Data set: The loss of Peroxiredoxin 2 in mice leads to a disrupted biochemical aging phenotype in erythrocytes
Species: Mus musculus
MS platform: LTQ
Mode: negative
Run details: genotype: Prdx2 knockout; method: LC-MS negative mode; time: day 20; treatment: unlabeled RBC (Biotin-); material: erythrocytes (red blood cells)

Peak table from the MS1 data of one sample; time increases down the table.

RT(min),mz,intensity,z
5.10,275.0,6.1e3,-
5.11,206.4,1.1e4,-
5.11,274.2,3.6e3,-
5.11,395.2,3.5e3,-
5.11,422.0,2.9e3,-
5.11,494.1,2.7e3,-
5.11,390.1,2.3e3,-
5.11,519.2,1.7e3,-
5.11,458.6,1.3e3,-
5.11,335.1,1.6e4,-
5.11,728.2,1.5e4,1
5.11,233.2,5.5e3,-
5.11,142.3,3.4e3,-
5.11,750.3,2.9e3,1
5.11,437.2,2.1e3,-
5.11,556.1,1.9e3,-
5.11,471.2,1.9e3,-
5.11,702.1,1.8e3,-
5.11,552.4,1.8e3,-
5.11,734.4,1.8e3,-
5.11,529.3,1.7e3,-
5.11,502.1,1.7e3,-
5.11,470.2,1.7e3,-
5.11,699.3,1.6e3,-
5.12,329.0,8.1e3,-
5.12,418.3,5.0e3,-
5.12,524.6,3.8e3,1
5.12,791.3,3.4e3,-
5.12,554.6,2.0e3,-
5.12,848.3,1.9e3,-
5.12,802.3,1.9e3,-
5.12,502.8,1.9e3,-
5.12,821.3,1.8e3,-
5.12,758.9,1.6e3,-
5.12,895.3,1.5e3,-
5.12,558.4,1.5e3,-
5.12,662.5,1.4e3,-
5.13,375.0,4.6e3,-
5.13,495.2,3.1e3,-
5.13,583.5,2.0e3,-
